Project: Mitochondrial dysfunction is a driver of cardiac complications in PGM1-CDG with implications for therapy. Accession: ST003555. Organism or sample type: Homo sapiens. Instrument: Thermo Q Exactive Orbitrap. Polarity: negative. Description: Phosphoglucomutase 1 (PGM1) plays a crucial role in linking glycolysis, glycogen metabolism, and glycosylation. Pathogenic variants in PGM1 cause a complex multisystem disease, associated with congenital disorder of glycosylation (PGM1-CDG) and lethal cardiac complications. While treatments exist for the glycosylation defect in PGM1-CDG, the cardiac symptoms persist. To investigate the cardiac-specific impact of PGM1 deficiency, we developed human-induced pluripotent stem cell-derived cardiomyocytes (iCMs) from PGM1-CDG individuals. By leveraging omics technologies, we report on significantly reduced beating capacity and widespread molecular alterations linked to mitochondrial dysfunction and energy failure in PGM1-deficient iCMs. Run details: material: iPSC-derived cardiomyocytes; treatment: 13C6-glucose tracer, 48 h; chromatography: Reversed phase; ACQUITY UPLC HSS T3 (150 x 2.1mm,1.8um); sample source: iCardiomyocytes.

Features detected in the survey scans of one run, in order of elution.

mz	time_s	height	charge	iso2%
484.412	1677	7.5e5	1	-
294.243	1677	6.8e5	-	-
336.217	1677	5.3e5	-	-
437.302	1678	1.2e6	1	-
308.222	1680	2.4e6	1	-
190.258	1680	1.2e6	-	-
428.313	1680	9.4e5	1	-
383.327	1681	9.0e5	1	-
103.040	1682	5.9e6	-	-
343.259	1682	4.9e6	1	-
323.233	1682	3.7e6	1	-
396.275	1682	1.6e6	1	-
382.259	1682	8.2e5	-	-
283.239	1683	2.8e6	-	-
383.254	1683	2.4e6	1	-
259.181	1683	1.0e6	-	-
302.233	1683	5.2e5	-	-
130.944	1684	1.7e7	-	-
359.254	1684	2.4e6	1	-
357.238	1684	1.6e6	1	-
263.212	1685	6.2e6	1	-
413.302	1685	2.9e6	1	-
355.259	1685	2.7e6	1	-
353.280	1685	2.1e6	-	-
320.222	1685	1.4e6	-	-
338.233	1686	7.6e6	1	-
171.139	1686	6.0e6	1	-
249.149	1686	1.6e6	1	-
262.181	1686	1.0e6	-	-
194.155	1686	5.2e5	-	-
327.236	1687	9.8e5	-	-
207.150	1687	6.6e5	-	-
281.223	1688	1.4e7	1	-
142.124	1688	1.3e7	-	-
341.243	1688	1.2e7	1	-
311.270	1688	1.1e6	1	-
479.313	1688	1.0e6	1	-
284.214	1688	9.9e5	-	-
317.199	1688	9.8e5	-	-
327.228	1688	6.2e5	-	-
383.291	1688	6.0e5	-	-
252.197	1689	5.8e6	1	-
330.228	1689	3.4e6	-	-
250.181	1689	1.0e6	1	-
244.191	1689	5.6e5	-	-
318.183	1690	6.5e6	1	31
299.233	1690	6.0e6	1	-
140.108	1690	1.1e6	-	-
583.433	1690	8.1e5	1	-
248.165	1691	1.5e7	1	-
328.212	1691	7.6e6	1	-
509.360	1691	5.2e6	1	-
183.139	1691	2.1e6	-	-
370.223	1691	1.6e6	1	-
386.254	1691	9.8e5	-	-
126.092	1691	8.7e5	-	-
111.082	1691	8.6e5	-	-
442.317	1691	5.6e5	-	-
139.076	1691	9.1e6	1	-
565.423	1691	2.4e6	1	-
384.238	1691	9.8e5	1	-
531.381	1691	5.5e5	-	-
328.248	1692	8.2e6	1	-
398.254	1692	7.4e5	-	-
283.204	1692	6.9e5	-	-
75.009	1692	4.8e6	-	-
89.024	1692	4.4e6	-	-
117.019	1692	1.6e6	-	-
372.238	1692	1.2e6	-	-
409.307	1694	1.0e7	1	3
692.521	1694	8.8e5	1	-
331.231	1694	6.3e5	-	-
417.275	1695	5.2e5	-	-
324.217	1695	3.7e6	1	-
265.228	1695	2.4e6	1	-
368.243	1695	1.3e6	-	-
309.254	1695	7.8e5	-	-
567.438	1695	5.9e5	-	-
325.249	1696	6.6e6	1	-
252.160	1696	2.0e6	1	-
320.199	1696	1.4e6	1	33
427.281	1697	2.6e6	1	-
409.270	1697	8.6e5	1	-
328.223	1698	1.5e6	1	-
511.376	1698	9.8e5	-	-
337.285	1699	4.4e6	1	-
310.238	1699	3.0e6	1	-
344.234	1699	5.7e5	-	-
347.233	1700	5.6e5	-	-
220.134	1701	1.5e6	1	-
264.196	1701	6.5e6	1	-
309.206	1701	1.9e6	1	-
358.259	1702	4.5e6	1	-
294.207	1702	1.3e6	1	-
295.238	1702	7.1e5	-	-
361.270	1702	6.7e5	-	-
285.207	1702	2.5e6	1	-
287.233	1702	4.9e5	-	-
463.317	1703	1.6e6	1	-
371.327	1705	4.3e6	1	-
332.222	1705	1.4e6	1	-
169.017	1705	1.2e6	-	-
419.105	1705	6.8e5	-	-
130.944	1706	1.6e7	1	-
392.364	1706	8.2e5	1	-
452.386	1706	6.7e5	-	-
407.291	1707	1.7e6	1	-
254.212	1707	8.7e5	-	-
425.302	1708	4.2e6	1	-
314.233	1708	4.1e6	1	-
270.207	1708	1.8e6	1	-
351.264	1709	1.5e7	1	2
128.108	1709	2.3e6	-	-
268.228	1709	1.4e6	1	-
222.150	1709	1.2e6	-	-
269.212	1710	1.5e6	1	-
355.295	1710	5.3e5	-	-
453.369	1711	9.8e6	1	4
393.348	1711	5.1e6	1	-
429.325	1711	7.2e5	-	-
257.212	1712	5.9e5	-	-
267.215	1713	2.4e6	-	-
302.189	1713	1.6e6	1	-
435.323	1713	5.4e5	-	-
453.297	1713	8.5e5	1	-
393.275	1714	2.0e6	1	-
533.433	1714	8.0e5	1	-
349.285	1714	6.7e5	-	-
467.313	1714	5.4e5	-	-
130.944	1715	1.7e7	-	-
266.212	1715	1.5e7	-	-
304.186	1715	5.6e5	-	-
185.155	1716	2.4e6	1	-
423.286	1716	1.6e6	1	-
363.264	1716	1.4e6	1	-
327.231	1716	4.9e5	-	-
130.944	1717	1.5e7	-	-
451.318	1717	1.1e6	-	-
362.196	1717	9.1e5	-	-
195.139	1717	5.6e5	-	-
477.297	1717	5.1e5	-	-
233.154	1718	3.3e6	1	-
346.201	1718	3.2e6	1	-
369.275	1718	4.5e6	1	-
370.259	1718	1.7e6	1	-
309.254	1718	1.0e6	-	-
412.289	1718	6.3e5	-	-
350.233	1719	1.4e6	-	-
378.264	1719	5.0e5	-	-
477.334	1720	1.9e6	1	-
342.227	1720	1.1e7	1	2
411.286	1720	2.6e6	-	-
464.302	1720	1.2e6	1	-
322.238	1720	8.8e5	-	-
401.302	1721	1.1e6	1	-
493.365	1722	8.5e5	1	-
302.233	1722	1.0e6	-	-
130.944	1723	1.6e7	-	-
423.322	1723	1.1e6	-	-
234.186	1724	2.1e6	1	-
398.291	1725	1.4e6	1	-
371.254	1725	1.2e6	1	-
384.275	1725	1.1e6	1	-
295.238	1725	9.8e5	-	-
457.328	1725	6.6e5	-	-
299.233	1725	2.3e6	1	-
323.233	1725	7.1e5	-	-
354.264	1726	1.9e6	-	-
415.317	1728	1.7e6	-	-
333.254	1728	5.4e5	-	-
352.248	1728	2.6e6	1	-
262.181	1728	1.0e6	-	-
279.196	1728	7.8e5	-	-
130.944	1729	1.5e7	-	-
278.212	1729	5.3e5	-	-
399.286	1730	4.2e6	1	-
346.259	1730	1.6e6	1	-
379.259	1730	6.4e5	-	-
269.212	1730	7.7e5	-	-
444.308	1731	2.0e6	1	-
384.286	1732	9.2e5	-	-
480.344	1732	6.2e5	1	-
247.170	1732	5.4e5	-	-
206.286	1732	5.7e5	-	-
417.322	1732	5.2e5	-	-
297.152	1733	1.4e7	1	4
296.222	1733	1.1e6	-	-
254.249	1733	5.5e5	-	-
357.275	1734	2.6e6	1	-
419.291	1734	1.1e6	-	-
465.297	1734	4.9e5	-	-
311.222	1735	1.9e6	1	-
130.944	1735	1.5e7	-	-
113.022	1735	1.6e6	-	-
197.155	1736	1.5e6	1	-
339.264	1736	7.1e5	-	-
336.301	1736	5.7e5	-	-
401.338	1737	1.4e6	1	-
340.212	1737	1.3e6	1	-
400.306	1737	6.7e5	-	-
340.248	1738	8.9e5	-	-
130.944	1739	1.4e7	-	-
206.155	1739	9.2e5	-	-
392.244	1740	6.2e5	-	-
343.296	1741	7.2e5	-	-
466.365	1741	6.9e5	1	-
437.338	1743	3.1e6	1	-
339.301	1744	8.6e5	-	-
318.207	1744	5.8e5	-	-
359.254	1744	1.6e6	1	-
263.165	1744	7.0e5	-	-
309.173	1745	3.6e6	1	-
400.326	1745	8.4e5	-	-
362.269	1745	7.4e5	-	-
221.155	1746	6.4e5	-	-
475.318	1746	5.4e5	-	-
394.351	1746	7.8e5	-	-
295.227	1747	2.1e6	1	-
441.297	1747	1.6e6	1	-
465.334	1748	2.8e6	1	-
493.328	1748	5.8e5	-	-
433.307	1748	2.1e6	1	10
367.296	1748	6.0e5	-	-
434.302	1749	9.2e5	1	-
425.301	1750	1.4e7	1	-
453.297	1750	7.8e5	1	-
592.433	1750	5.4e5	1	-
279.163	1750	5.1e5	-	-
130.944	1751	1.4e7	-	-
477.334	1751	1.4e6	-	-
271.227	1751	4.3e6	1	-
323.233	1751	1.5e6	1	-
401.257	1751	1.2e6	1	30
338.269	1751	8.0e5	-	-
393.348	1754	2.9e6	-	-
435.286	1754	1.1e6	1	-
268.228	1754	7.6e6	1	-
399.286	1754	2.3e6	1	-
185.155	1754	2.1e6	1	-
336.254	1754	1.3e6	1	-
330.228	1754	1.1e6	1	-
409.343	1754	9.9e5	1	-
304.204	1754	5.9e5	-	-
479.385	1755	6.2e5	1	-
284.223	1755	3.0e6	1	-
258.207	1756	8.0e5	-	-
312.171	1756	4.8e6	-	-
353.199	1757	2.1e6	1	-
385.306	1758	3.0e6	1	-
447.323	1758	2.5e6	1	-
252.160	1758	2.0e6	1	-
325.285	1758	1.5e6	1	-
368.263	1758	6.2e5	-	-
130.944	1758	1.6e7	-	-
427.281	1758	4.5e6	1	-
424.343	1759	8.8e5	-	-
320.306	1760	2.0e6	1	-
309.254	1760	5.8e5	-	-
380.327	1761	1.2e6	1	-
393.311	1761	5.3e5	-	-
365.280	1761	6.2e6	1	-
412.270	1761	2.3e6	1	-
415.317	1761	1.4e6	1	-
347.269	1761	9.9e5	1	-
368.243	1762	9.8e5	-	-
293.187	1762	5.8e5	-	-
371.291	1763	1.2e7	1	3
180.176	1764	5.2e5	-	-
130.944	1765	1.4e7	1	-
386.290	1765	4.0e6	1	-
334.238	1765	2.8e6	1	-
397.226	1765	9.1e5	-	-
441.333	1765	7.8e5	-	-
464.302	1765	7.2e5	-	-
414.333	1766	6.1e5	-	-
363.264	1766	7.2e5	-	-
354.311	1766	5.5e5	-	-
184.134	1766	5.1e5	-	-
385.343	1766	5.0e5	-	-
369.275	1767	4.4e6	1	-
429.297	1767	1.0e6	1	23
578.491	1768	6.0e5	1	-
313.238	1769	8.9e5	1	-
402.276	1769	4.9e5	-	-
491.349	1769	4.9e5	-	-
357.275	1770	5.5e6	1	-
223.170	1770	7.3e5	-	-
332.243	1770	5.4e5	-	-
130.944	1770	1.3e7	-	-
382.259	1770	7.3e5	1	-
156.139	1770	5.1e5	-	-
222.315	1771	3.3e6	-	-
353.280	1771	2.4e6	1	-
297.254	1771	5.2e5	-	-
337.285	1773	1.9e6	1	-
397.307	1773	1.4e6	-	-
451.354	1773	9.2e5	1	-
281.106	1773	5.0e5	-	-
341.127	1774	2.4e6	1	9
366.264	1774	1.5e6	1	-
377.317	1774	5.6e5	-	-
221.308	1774	4.8e6	-	-
415.354	1774	1.0e6	1	-
222.315	1775	1.7e7	1	-
250.145	1775	2.1e6	1	-
529.302	1775	1.9e6	1	-
449.302	1776	2.1e6	1	-
359.254	1776	1.2e6	-	-
220.302	1776	1.2e6	-	-
293.179	1777	2.9e6	1	6
370.343	1777	1.2e6	1	-
430.365	1777	5.6e6	1	-
270.207	1777	1.1e6	-	-
542.454	1777	5.8e5	-	-
130.944	1778	1.3e7	-	-
466.365	1778	6.1e5	-	-
430.329	1778	1.3e6	-	-
295.202	1778	1.1e6	-	-
262.181	1778	8.4e5	-	-
221.308	1780	3.4e6	-	-
199.170	1780	3.4e6	1	-
297.243	1781	3.0e6	1	-
421.307	1781	1.3e6	1	-
352.248	1781	1.5e6	1	-
324.254	1781	1.1e6	1	-
141.017	1782	9.3e6	-	-
362.254	1782	3.4e6	1	-
205.160	1784	7.8e6	1	-
269.187	1784	6.4e5	-	-
165.041	1784	5.6e5	-	-
439.318	1784	1.2e6	1	-
130.944	1785	1.2e7	-	-
379.296	1785	1.1e6	1	-
346.249	1785	1.8e6	1	-
455.349	1785	5.2e5	-	-
428.313	1786	1.2e6	1	-
414.286	1786	9.1e5	-	-
498.355	1787	5.3e5	-	-
380.280	1788	5.9e6	1	-
108.996	1788	1.4e6	-	-
192.139	1788	9.5e5	-	-
320.259	1788	6.2e5	-	-
413.302	1789	1.6e7	1	2
130.944	1789	1.4e7	-	-
139.076	1789	2.8e6	1	-
421.379	1789	2.3e6	-	-
389.257	1789	1.7e6	1	29
213.197	1789	6.4e5	-	-
272.223	1789	3.7e6	1	-
296.222	1789	2.4e6	1	-
399.286	1790	9.1e5	1	-
536.407	1790	8.7e5	1	-
482.360	1790	5.9e5	-	-
75.009	1791	2.6e6	-	-
117.019	1791	1.1e6	-	-
422.338	1791	5.9e5	-	-
284.223	1792	5.6e6	1	-
340.248	1792	9.1e5	1	-
320.199	1792	4.9e5	-	-
319.227	1792	6.9e5	-	-
247.170	1792	5.9e5	-	-
330.228	1793	7.8e5	-	-
115.922	1793	5.3e5	-	-
653.301	1793	5.8e5	1	-
429.333	1794	1.8e6	1	-
401.310	1794	1.1e6	-	-
347.269	1794	6.4e5	-	-
407.291	1795	1.0e6	-	-
130.944	1795	1.3e7	-	-
461.152	1795	3.7e6	-	-
129.056	1795	2.4e6	-	-
453.333	1795	2.0e6	1	-
401.130	1795	1.7e6	-	-
424.343	1795	1.7e6	-	-
441.297	1795	9.7e5	1	-
227.213	1795	7.5e5	-	-
425.338	1795	7.2e5	-	-
297.254	1796	1.2e6	1	-
433.307	1796	2.1e6	1	-
422.383	1796	6.8e5	-	-
337.205	1797	6.3e5	-	-
397.307	1798	2.5e6	1	-
337.285	1798	1.4e6	1	-
424.306	1798	9.4e5	-	-
371.291	1799	2.5e6	1	-
297.243	1800	9.4e5	1	-
335.270	1800	1.2e6	1	-
362.269	1801	6.3e5	-	-
550.459	1802	1.2e6	1	-
462.152	1802	6.8e5	-	-
485.360	1802	1.2e6	1	-
531.318	1803	5.9e5	1	-
339.199	1804	1.2e7	1	4
505.302	1804	2.1e6	1	-
483.344	1804	1.3e6	1	-
380.280	1805	1.2e7	1	2
130.944	1805	1.2e7	-	-
413.338	1805	1.3e6	1	-
366.264	1805	5.2e5	-	-
467.349	1806	1.3e6	1	-
